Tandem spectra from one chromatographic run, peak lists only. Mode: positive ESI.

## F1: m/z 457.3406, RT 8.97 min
120.9694	0.082
137.0087	0.102
153.0037	0.057
155.0185	0.258
156.9966	0.099
171.0137	1.000
172.0156	0.052
173.0133	0.082
187.0396	0.063
189.0231	0.049
233.0895	0.108
239.1154	0.065
457.3359	0.071

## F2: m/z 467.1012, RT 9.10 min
95.0874	0.023
96.0913	0.021
111.0840	0.025
128.1111	0.021
148.1159	0.019
171.0049	0.035
184.1673	0.032
189.0149	0.064
197.0611	0.018
212.0692	0.023
216.1111	0.021
227.0279	0.018
236.1342	0.019
261.2267	0.022
268.2695	0.019
268.2936	0.020
301.0622	0.035
311.3170	0.018
329.1675	0.111
330.1687	0.021
344.9836	0.030
353.2082	0.018
361.0228	0.060
432.0843	0.019
450.2447	0.024
465.2924	0.029
465.3513	0.033
467.1013	1.000

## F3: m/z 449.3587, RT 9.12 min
149.0241	1.000
150.0292	0.132
167.0364	0.070
187.0365	0.101
198.0937	0.090
225.0451	0.056
324.2310	0.087
337.2326	0.101
447.2929	0.043
447.3460	0.195
449.3600	0.911

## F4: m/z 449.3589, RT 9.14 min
95.0898	0.032
109.1006	0.034
149.0237	0.554
150.0278	0.068
161.1304	0.030
163.1456	0.024
167.0336	0.037
170.0730	0.027
181.1541	0.023
187.0348	0.186
198.0960	0.108
219.2063	0.041
225.0450	0.045
227.0410	0.039
239.1032	0.031
245.1402	0.025
321.1983	0.044
322.2066	0.026
324.2339	0.105
337.2314	0.062
345.0186	0.026
349.3405	0.026
359.0257	0.030
360.0172	0.024
406.4035	0.031
447.3409	0.500
449.3616	1.000

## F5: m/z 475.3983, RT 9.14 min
155.0208	0.249
167.0669	0.100
171.0148	1.000
172.0127	0.075
173.0165	0.060
207.1013	0.045
223.1187	0.091
239.1113	0.111
251.0492	0.075
253.0416	0.043
307.1092	0.058
363.1711	0.059

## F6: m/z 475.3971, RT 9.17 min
109.1063	0.060
137.0094	0.071
139.0307	0.056
151.0771	0.066
153.0059	0.102
155.0177	0.191
156.9988	0.060
165.0525	0.091
167.0708	0.236
168.0742	0.078
171.0147	1.000
172.0124	0.093
173.0092	0.107
193.0828	0.068
223.1153	0.116
224.1148	0.054
225.1174	0.052
235.1323	0.051
239.1138	0.176
251.0441	0.062
253.0497	0.080
305.2083	0.048
307.1141	0.066
363.1702	0.068
391.2989	0.081
431.3529	0.162
473.3326	0.061
475.3990	0.109

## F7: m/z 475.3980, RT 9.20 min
121.0171	0.094
137.1353	0.055
139.0219	0.046
151.0767	0.102
155.0197	0.310
156.0149	0.058
161.0607	0.042
165.0556	0.064
165.0911	0.049
167.0709	0.377
171.0150	1.000
172.0150	0.193
173.0087	0.044
175.0753	0.040
177.0983	0.051
179.0696	0.096
179.1099	0.058
193.0821	0.052
203.1083	0.085
207.1042	0.047
223.1136	0.143
239.1086	0.052
241.1143	0.056
251.0516	0.063
307.1056	0.157
391.3084	0.066
431.3564	0.148
432.3479	0.054

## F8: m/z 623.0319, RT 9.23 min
269.9385	0.048
287.9461	0.050
289.9416	0.077
290.9257	0.053
291.9370	0.044
329.9570	0.044
331.9532	0.115
351.9606	0.084
353.9541	0.045
373.9607	0.051
393.9698	0.236
395.9669	0.060
413.9755	0.158
415.9701	0.150
455.9863	0.199
457.9820	0.069
475.9914	0.217
477.9887	0.394
478.9922	0.047
540.0051	1.000
541.0096	0.106
558.0148	0.349
620.7056	0.160
623.0313	0.842

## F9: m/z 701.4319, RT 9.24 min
133.1016	0.059
167.0565	0.071
175.1153	0.071
213.1754	0.063
214.1414	0.067
223.0637	0.233
239.0980	0.088
249.0109	0.082
285.0097	0.102
285.2577	0.061
286.0447	0.071
289.0636	0.062
299.0584	0.075
355.0744	0.201
356.0791	0.082
373.0802	0.074
375.3217	0.060
431.3878	0.077
435.2563	0.066
549.4122	0.060
613.5652	0.107
643.5560	0.061
698.4996	0.101
698.9878	0.091
699.4152	0.219
699.4958	0.065
699.5597	0.093
701.4295	1.000

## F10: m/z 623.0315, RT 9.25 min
287.9478	0.049
289.9406	0.085
290.9280	0.043
291.9398	0.042
331.9541	0.126
351.9605	0.079
373.9652	0.046
393.9705	0.215
395.9651	0.050
413.9764	0.125
415.9717	0.125
455.9855	0.206
457.9826	0.069
475.9938	0.213
477.9892	0.422
478.9821	0.043
540.0066	1.000
541.0107	0.116
558.0164	0.364
559.0247	0.045
620.7063	0.181
623.0328	0.936

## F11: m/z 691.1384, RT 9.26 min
167.0569	0.014
223.0628	0.050
224.0668	0.033
225.0432	0.046
226.0429	0.028
227.0397	0.022
285.0085	0.017
286.0119	0.010
287.0036	0.013
297.0802	0.015
299.0620	0.056
300.0628	0.053
301.0589	0.047
302.0578	0.016
355.0715	0.045
356.0706	0.043
357.0666	0.059
358.0741	0.018
359.0353	0.012
360.0269	0.011
361.0291	0.017
371.1032	0.010
373.0814	0.010
375.0774	0.011
387.1739	0.010
432.0884	0.011
649.3920	0.010
691.1373	1.000

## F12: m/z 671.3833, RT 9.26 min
167.0598	0.039
207.0343	0.038
223.0627	0.183
224.0642	0.081
225.0451	0.205
226.0437	0.049
227.0285	0.057
239.0913	0.049
266.9962	0.059
281.0464	0.048
285.0107	0.292
286.0082	0.072
287.0047	0.037
299.0609	0.390
300.0611	0.105
301.0624	0.092
303.0220	0.106
304.0189	0.052
355.0682	0.493
356.0697	0.224
357.0679	0.129
359.0300	0.107
360.0299	0.051
371.0923	0.061
373.0799	0.064
375.0846	0.039
575.5068	0.035
671.3801	1.000

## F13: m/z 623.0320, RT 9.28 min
245.9370	0.045
269.9367	0.049
287.9476	0.059
289.9430	0.066
290.9243	0.048
329.9568	0.041
331.9543	0.141
351.9607	0.102
353.9559	0.042
373.9602	0.049
393.9704	0.247
413.9753	0.170
415.9725	0.171
455.9862	0.248
457.9827	0.083
475.9928	0.256
477.9886	0.428
478.9879	0.048
540.0056	1.000
541.0086	0.144
558.0164	0.369
559.0172	0.047
620.7067	0.156
623.0322	0.897

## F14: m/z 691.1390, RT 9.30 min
173.1502	0.045
195.0991	0.055
223.0531	0.093
224.0645	0.094
225.0436	0.101
226.0402	0.055
227.0397	0.041
267.0021	0.032
287.0057	0.033
299.0606	0.225
300.0563	0.079
301.0588	0.201
302.0644	0.041
317.2256	0.042
355.0688	0.122
356.0694	0.086
357.0692	0.161
358.0641	0.044
359.0288	0.036
361.0269	0.037
373.1013	0.037
374.0776	0.034
405.2282	0.043
575.5065	0.033
687.4371	0.032
689.4433	0.050
689.4971	0.127
691.1363	1.000

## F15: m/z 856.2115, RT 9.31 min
223.0640	0.074
224.0667	0.034
225.0634	0.047
227.0450	0.032
285.0069	0.100
288.0013	0.028
299.0633	0.117
300.0672	0.064
301.0637	0.098
303.0190	0.040
304.0181	0.029
355.0670	0.196
356.0694	0.146
357.0673	0.170
358.0694	0.098
359.0255	0.080
359.0637	0.042
360.0303	0.098
361.0262	0.057
371.1038	0.055
372.1023	0.053
373.0918	0.114
374.0802	0.030
375.0793	0.054
429.0840	0.034
431.0802	0.054
785.4691	0.031
856.2034	1.000

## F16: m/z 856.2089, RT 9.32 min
149.0499	0.029
223.0639	0.063
225.0424	0.063
239.0942	0.038
286.0066	0.032
299.0594	0.079
300.0621	0.060
301.0575	0.099
302.0567	0.031
303.0153	0.029
355.0737	0.194
356.0705	0.204
357.0720	0.180
358.0724	0.084
359.0277	0.093
360.0298	0.086
361.0267	0.126
362.0207	0.031
371.1024	0.044
372.1031	0.068
373.0990	0.081
374.0949	0.046
375.0829	0.030
376.0775	0.034
429.0866	0.048
431.0854	0.081
447.1168	0.030
856.2097	1.000

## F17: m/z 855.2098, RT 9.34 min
167.0576	0.079
223.0644	0.142
225.0452	0.069
239.0964	0.048
285.0103	0.069
286.0085	0.061
297.0814	0.054
299.0621	0.280
300.0634	0.131
301.0604	0.079
302.0631	0.047
303.0185	0.057
355.0692	0.348
356.0710	0.250
357.0691	0.252
358.0677	0.067
359.0310	0.205
360.0277	0.117
361.0264	0.121
371.1056	0.070
372.1051	0.065
373.0939	0.096
374.0824	0.070
375.0747	0.059
429.0918	0.063
430.0880	0.060
431.0905	0.066
855.2075	1.000

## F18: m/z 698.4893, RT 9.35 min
100.0798	0.179
115.1137	0.412
119.0871	1.000
137.1358	0.257
151.1492	0.200
173.1539	0.548
177.1686	0.198
215.1803	0.240
221.2321	0.186
263.2365	0.325
331.2011	0.172
369.2780	0.198
371.0992	0.240
409.3497	0.160
419.2392	0.169
567.3740	0.212
577.5029	0.193
581.5251	0.181
589.1589	0.160
597.4799	0.278
598.4829	0.384
599.5052	0.487
600.5004	0.249
641.5364	0.219
695.4559	0.419
695.5451	0.414
696.0464	0.198
698.4986	0.901

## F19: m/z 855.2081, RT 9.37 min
167.0558	0.086
223.0638	0.088
224.0631	0.035
225.0446	0.057
285.0106	0.087
286.0115	0.039
287.0081	0.026
299.0620	0.212
300.0629	0.122
301.0597	0.087
302.0609	0.028
355.0703	0.293
356.0695	0.212
357.0685	0.235
358.0680	0.073
359.0315	0.149
359.0636	0.044
360.0282	0.103
361.0258	0.091
371.0996	0.090
372.1006	0.085
373.0902	0.090
374.0843	0.041
375.0821	0.035
429.0873	0.055
430.0871	0.040
431.0864	0.081
855.2072	1.000

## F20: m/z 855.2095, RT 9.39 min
167.0543	0.039
223.0648	0.112
224.0639	0.030
225.0446	0.051
239.0962	0.032
285.0084	0.077
286.0116	0.030
287.0068	0.052
299.0607	0.185
300.0618	0.099
301.0591	0.090
355.0695	0.300
356.0703	0.197
357.0669	0.235
358.0670	0.059
359.0286	0.183
360.0289	0.089
361.0258	0.096
362.0240	0.029
371.1014	0.068
372.1011	0.055
373.0871	0.068
374.0878	0.038
375.0780	0.033
429.0905	0.048
430.0894	0.051
431.0899	0.038
855.2081	1.000

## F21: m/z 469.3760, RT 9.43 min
104.9725	0.205
123.1264	0.054
147.1167	0.062
212.2355	0.081
213.2409	0.063
225.0426	0.121
228.0520	0.044
230.2484	0.086
248.0348	0.042
283.2679	0.116
285.0265	0.044
287.1753	0.701
288.1807	0.056
289.1679	0.044
305.1841	0.101
383.2638	0.045
467.3266	0.061
467.4072	1.000
469.3810	0.656

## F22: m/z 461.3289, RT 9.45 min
171.0115	0.055
193.0186	0.050
207.0305	0.045
211.0270	0.646
212.0260	0.147
213.0268	0.091
225.0428	0.750
226.0431	0.175
227.0226	1.000
228.0203	0.210
229.0195	0.087
245.0329	0.188
247.0137	0.051
299.0566	0.046
459.4128	0.056
461.3232	0.073

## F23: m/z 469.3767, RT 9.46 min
104.9736	0.147
212.2382	0.148
283.2563	0.076
284.2710	0.042
287.1726	1.000
288.1768	0.229
328.1951	0.057
467.4111	0.181
469.3801	0.729

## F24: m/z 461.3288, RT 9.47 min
167.9919	0.051
171.0085	0.055
172.0131	0.080
193.0171	0.065
209.0060	0.045
211.0262	0.592
212.0291	0.093
213.0221	0.081
225.0433	0.855
226.0462	0.150
227.0232	1.000
228.0222	0.172
229.0186	0.110
245.0334	0.219
246.0358	0.079
247.0193	0.069
248.0086	0.041
459.3923	0.049
461.3308	0.142

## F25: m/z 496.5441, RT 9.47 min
137.0111	0.044
155.0214	0.143
171.0148	0.616
172.0135	0.087
239.1120	0.075
269.2507	0.049
300.3263	1.000
301.3305	0.168

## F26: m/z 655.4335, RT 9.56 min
445.2702	0.313
446.2734	0.097
460.2941	1.000
461.2968	0.294
655.4325	0.784

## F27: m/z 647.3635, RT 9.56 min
123.1178	0.046
132.1027	0.023
159.0710	0.029
161.0202	0.027
166.1613	0.025
169.0914	0.022
197.1583	0.023
227.1595	0.022
233.1501	0.025
245.1920	0.046
291.1974	0.029
293.2042	0.026
299.2165	0.022
310.3050	0.025
310.3427	0.026
322.2739	0.026
325.3631	0.022
380.3915	0.032
393.1902	0.029
421.1779	0.031
492.5063	0.024
515.2740	0.033
599.3887	0.028
643.5543	0.022
644.5911	0.022
645.5073	0.044
645.5501	0.045
647.3647	1.000

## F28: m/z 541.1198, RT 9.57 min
167.0552	0.026
168.0569	0.008
169.0552	0.009
226.0445	0.006
239.0942	0.007
284.2944	0.006
299.0604	0.033
300.0644	0.031
300.3232	0.011
301.0592	0.048
302.0582	0.014
303.0613	0.006
344.9785	0.006
346.9768	0.012
347.9773	0.006
361.0259	0.007
537.6150	0.023
538.6177	0.058
541.1207	1.000

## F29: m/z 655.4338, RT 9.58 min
212.1457	0.044
228.1479	0.085
255.1351	0.072
417.2495	0.100
445.2737	0.281
446.2734	0.131
460.2953	1.000
461.3036	0.331
462.3029	0.060
478.3090	0.051
495.2810	0.043
551.3251	0.050
653.5073	0.041
655.4343	0.697

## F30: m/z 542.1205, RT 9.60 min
169.0488	0.048
183.1181	0.025
195.1143	0.033
225.0395	0.028
233.1596	0.025
239.0986	0.024
256.2634	0.043
282.3136	0.033
283.3082	0.024
284.2909	0.025
285.0461	0.033
285.2955	0.027
299.0599	0.038
300.0620	0.030
300.3309	0.068
301.0581	0.062
301.3241	0.068
302.0580	0.048
303.0630	0.028
311.2904	0.044
413.4120	0.023
499.2704	0.054
500.3899	0.032
538.6244	0.039
539.4418	0.032
539.6153	0.080
540.5180	0.038
542.1226	1.000

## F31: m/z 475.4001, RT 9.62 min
106.0708	0.058
113.0004	0.182
121.0086	0.041
122.0117	0.058
137.0103	0.068
139.1071	0.048
153.0012	0.042
155.0204	0.292
156.0198	0.074
156.9959	0.064
171.0148	1.000
172.0162	0.079
173.0106	0.044
211.0259	0.041
224.1180	0.047
239.1097	0.069
251.0536	0.078
307.0659	0.048
307.1092	0.048
309.1671	0.047
333.2054	0.044
347.2663	0.041
391.3017	0.066
405.1331	0.046
406.4018	0.068
415.4130	0.052
473.3323	0.061
473.4374	0.227

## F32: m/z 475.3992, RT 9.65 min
113.0012	0.296
133.0994	0.049
137.0018	0.120
149.0950	0.049
154.0022	0.067
155.0189	0.177
157.9933	0.060
167.0284	0.060
171.0148	1.000
172.0213	0.153
172.9989	0.054
173.0169	0.130
174.1864	0.062
189.0251	0.086
190.0287	0.068
223.1191	0.092
224.1165	0.052
239.1221	0.058
251.0482	0.162
253.0474	0.058
254.0696	0.051
269.2313	0.053
307.1119	0.063
363.3327	0.056
391.3024	0.054
429.2775	0.072
473.3332	0.073
473.4357	0.213

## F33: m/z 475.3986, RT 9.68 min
113.0015	0.319
121.0106	0.060
152.1471	0.054
153.0045	0.042
155.0183	0.278
156.0122	0.045
156.9984	0.052
163.1478	0.048
171.0150	1.000
172.0169	0.137
172.9900	0.162
185.1212	0.041
195.0217	0.055
205.1119	0.053
235.1389	0.043
239.1125	0.166
251.0443	0.104
271.0533	0.054
307.0661	0.054
340.3741	0.045
363.1797	0.059
369.0598	0.040
418.2282	0.054
473.2632	0.078
473.4364	0.222

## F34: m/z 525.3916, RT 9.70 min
112.9995	0.144
141.0053	0.087
184.1372	0.075
201.1688	0.052
237.2162	0.048
242.2100	0.052
268.2657	0.092
271.1340	0.053
301.0139	0.047
305.1624	0.081
312.3558	0.078
328.3597	0.100
329.3603	0.127
341.1147	0.051
343.1931	0.092
357.1967	0.058
358.2013	0.046
371.2245	0.045
445.2236	0.047
474.4079	0.059
483.3980	0.120
484.4014	0.066
522.5881	0.147
523.2181	0.051
523.2651	0.067
523.4299	0.709
523.5904	0.055
525.3887	1.000

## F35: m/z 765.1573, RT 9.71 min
223.0637	0.127
224.0652	0.039
225.0456	0.070
226.0444	0.035
227.0206	0.012
227.0435	0.017
285.0089	0.045
286.0138	0.018
287.0063	0.014
299.0604	0.160
300.0620	0.083
301.0590	0.081
302.0587	0.022
355.0689	0.114
356.0699	0.099
357.0678	0.091
358.0694	0.039
359.0265	0.031
360.0275	0.024
361.0246	0.036
371.1010	0.027
372.1029	0.015
373.0941	0.034
374.0861	0.018
375.0765	0.026
429.0826	0.017
431.0828	0.024
765.1574	1.000

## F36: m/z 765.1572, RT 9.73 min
167.0531	0.025
223.0628	0.190
224.0629	0.060
225.0517	0.111
226.0398	0.041
227.0286	0.029
285.0065	0.040
286.0071	0.030
287.0095	0.031
297.0853	0.026
299.0593	0.168
300.0602	0.183
301.0565	0.081
302.0586	0.060
303.0168	0.053
304.0186	0.034
355.0670	0.135
356.0671	0.098
357.0662	0.149
358.0638	0.093
359.0288	0.047
359.0615	0.041
361.0194	0.041
371.1050	0.051
372.1167	0.030
373.0935	0.040
375.0885	0.027
765.1559	1.000

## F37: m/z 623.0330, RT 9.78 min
247.9340	0.066
269.9383	0.047
287.9508	0.068
289.9452	0.042
291.9390	0.068
292.9205	0.053
331.9517	0.084
333.9503	0.041
351.9634	0.105
353.9602	0.061
373.9615	0.046
391.9742	0.042
393.9698	0.199
395.9650	0.048
413.9753	0.182
414.9604	0.042
415.9724	0.101
455.9854	0.205
457.9798	0.077
475.9962	0.231
477.9884	0.312
478.9903	0.080
540.0057	1.000
541.0086	0.173
542.0056	0.048
558.0137	0.297
620.7060	0.436
623.0320	0.992

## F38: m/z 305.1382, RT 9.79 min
109.1040	0.046
119.0877	0.052
137.0258	0.060
165.0210	0.225
166.0177	0.059
193.0133	1.000
194.0144	0.105
211.0283	0.097
212.2388	0.075

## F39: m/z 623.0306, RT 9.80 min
125.9942	0.059
248.9749	0.048
287.9492	0.069
289.9483	0.068
291.9450	0.040
311.9482	0.045
329.9550	0.055
331.9514	0.142
333.9477	0.042
351.9596	0.115
353.9539	0.057
373.9607	0.060
393.9723	0.235
395.9708	0.042
413.9774	0.214
415.9688	0.145
416.9579	0.045
455.9868	0.218
457.9788	0.084
475.9946	0.299
477.9888	0.411
478.9851	0.051
540.0065	1.000
541.0071	0.124
558.0155	0.377
559.0251	0.042
620.7066	0.325
623.0325	0.984

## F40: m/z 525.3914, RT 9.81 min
97.0996	0.058
153.0904	0.073
171.0099	0.086
223.1929	0.057
225.2314	0.062
237.9953	0.066
256.2656	0.053
270.2542	0.062
283.2546	0.113
300.3207	0.053
328.0496	0.075
357.1259	0.056
357.2039	0.081
357.4155	0.062
368.2910	0.072
441.0291	0.071
445.4698	0.068
469.2736	0.053
484.4103	0.074
487.3714	0.069
510.3635	0.063
522.5857	0.113
522.6295	0.128
523.3165	0.060
523.5983	0.178
525.3926	1.000

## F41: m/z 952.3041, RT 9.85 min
167.0549	0.044
239.0955	0.130
285.0371	0.059
299.0631	0.049
355.0696	0.122
359.0359	0.107
359.0575	0.176
360.0333	0.049
371.1073	0.042
429.0898	0.080
433.0728	0.444
434.0772	0.202
435.0748	0.108
467.0965	0.437
468.1055	0.137
469.1093	0.097
470.1102	0.056
507.1001	0.099
508.0919	0.071
509.0897	0.095
541.1199	1.000
542.1256	0.494
543.1154	0.414
544.1211	0.174
545.1093	0.086
615.1370	0.252
616.1388	0.215
617.1299	0.131

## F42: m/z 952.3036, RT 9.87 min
117.0937	0.047
225.0437	0.055
239.0892	0.047
285.0410	0.058
299.0642	0.052
355.0668	0.168
356.0782	0.046
357.0682	0.094
359.0350	0.108
361.0492	0.054
429.0932	0.075
433.0779	0.416
434.0818	0.175
435.0677	0.111
467.1028	0.323
468.1046	0.108
469.0968	0.124
470.1050	0.054
507.0953	0.098
508.0947	0.058
541.1204	1.000
542.1246	0.515
543.1183	0.386
544.1193	0.079
615.1451	0.197
616.1416	0.125
617.1420	0.115
618.1294	0.075

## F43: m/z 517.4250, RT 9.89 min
119.0585	0.044
120.0797	0.099
133.0827	0.056
140.1450	0.046
149.0253	1.000
150.0255	0.061
151.0320	0.053
167.0400	0.133
194.0310	0.048
225.0428	0.045
229.2389	0.047
235.0529	0.091
251.1278	0.055
256.2621	0.084
258.2642	0.044
276.2762	0.079
277.1440	0.058
284.2649	0.097
285.2763	0.063
291.9713	0.055
309.1375	0.050
332.2505	0.053
381.1941	0.058
403.2528	0.052
417.2239	0.064
515.3685	0.118
515.4575	0.077

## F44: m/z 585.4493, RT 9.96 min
95.0850	0.025
164.1521	0.024
164.9574	0.029
165.0518	0.033
175.0151	0.053
194.0289	0.040
267.1856	0.035
281.2877	0.027
282.2715	0.058
297.3361	0.025
300.3130	0.026
308.2969	0.025
309.2992	0.051
310.3283	0.025
315.1302	0.026
325.3035	0.039
362.2689	0.025
459.1393	0.024
487.3691	0.028
529.3853	0.095
530.3892	0.056
558.0210	0.055
564.6177	0.027
583.5576	0.027
585.4473	1.000

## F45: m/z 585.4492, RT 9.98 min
111.0633	0.033
175.0152	0.289
176.0334	0.037
185.1409	0.033
189.1288	0.026
193.0743	0.030
241.9409	0.026
249.2048	0.034
280.2631	0.053
282.0935	0.027
282.3166	0.032
283.2915	0.050
284.2793	0.028
299.3071	0.050
309.2941	0.033
310.3098	0.050
311.2901	0.033
333.1333	0.029
333.1597	0.030
471.3340	0.035
519.2597	0.029
529.3879	0.085
530.3826	0.034
540.3999	0.037
542.4185	0.029
558.0114	0.053
583.5106	0.121
585.4542	1.000

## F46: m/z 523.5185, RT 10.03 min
254.2476	0.049
267.2787	0.198
268.2623	1.000
269.2679	0.104
281.2918	0.088
282.2798	0.893
283.2798	0.235
284.2883	0.049
285.2914	0.108
286.2927	0.041
296.2967	0.067
299.3024	0.162
310.3097	0.057
329.3660	0.047
356.3856	0.041

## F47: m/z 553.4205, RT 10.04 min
171.0057	0.108
181.0881	0.097
189.0169	0.104
225.0480	0.081
240.2683	0.111
252.8789	0.061
268.2984	0.084
273.2845	0.060
282.2830	0.147
282.3141	0.068
295.2708	0.060
296.3296	0.732
297.3321	0.157
298.3005	0.062
300.3257	0.117
313.2928	0.056
356.3878	0.706
357.3915	0.166
369.1517	0.064
371.2146	0.345
372.2326	0.084
373.2274	0.126
534.6017	0.168
550.6265	0.324
551.3898	0.089
551.4634	0.115
551.6292	0.340
553.4239	1.000

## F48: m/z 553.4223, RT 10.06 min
171.0039	0.042
191.0182	0.036
254.2470	0.051
269.2630	0.043
277.1595	0.047
282.2834	0.046
282.3151	0.042
296.3319	0.496
297.3361	0.118
298.3453	0.056
300.3293	0.130
303.0252	0.041
326.3432	0.047
338.3803	0.048
356.3864	0.472
357.3878	0.167
371.2177	0.267
372.2280	0.067
385.2898	0.037
417.0279	0.036
495.1649	0.037
534.5900	0.074
550.6268	0.273
551.3573	0.069
551.4217	0.070
551.5988	0.042
551.6352	0.140
553.4195	1.000

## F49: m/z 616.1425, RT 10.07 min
167.0556	0.276
168.0581	0.127
169.0528	0.142
239.0939	0.253
240.0974	0.199
241.0917	0.279
242.0930	0.081
243.0946	0.066
285.0138	0.091
286.0114	0.125
287.0074	0.244
288.0055	0.140
299.0620	0.229
300.0613	0.194
301.0604	0.306
302.0590	0.137
303.0220	0.098
305.0183	0.119
306.0160	0.073
355.0686	0.179
356.0704	0.316
357.0669	0.512
358.0688	0.398
359.0652	0.184
420.9926	0.099
421.9951	0.163
422.9920	0.074
616.1409	1.000

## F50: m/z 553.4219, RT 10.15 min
95.0894	0.016
124.1141	0.017
170.9986	0.020
189.0147	0.080
226.0409	0.016
268.2925	0.035
282.2829	0.025
282.3120	0.027
283.2628	0.018
296.3298	0.163
297.3343	0.028
298.3439	0.018
299.3560	0.015
300.3267	0.050
338.3725	0.015
352.3858	0.020
356.3889	0.086
357.3961	0.056
371.2189	0.149
372.2249	0.057
535.6026	0.025
550.5460	0.025
550.6248	0.071
551.3699	0.024
551.3997	0.025
551.5085	0.018
551.6293	0.054
553.4206	1.000

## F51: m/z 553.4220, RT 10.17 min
171.0066	0.061
185.0526	0.017
189.0174	0.023
223.0651	0.021
225.2515	0.018
272.3008	0.022
282.2778	0.052
282.3178	0.045
296.3321	0.248
297.3291	0.031
298.3476	0.030
299.0709	0.019
300.3245	0.018
338.3729	0.034
355.0683	0.032
356.3890	0.146
357.3983	0.052
358.4011	0.021
371.2165	0.217
372.2123	0.036
397.4192	0.017
534.5931	0.020
535.5955	0.020
550.5461	0.020
550.6273	0.165
551.4756	0.021
551.6232	0.110
553.4210	1.000

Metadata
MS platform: maXis
Run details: run type: blank; method: C18 reverse phase, ESI positive, maXis Q-TOF
Data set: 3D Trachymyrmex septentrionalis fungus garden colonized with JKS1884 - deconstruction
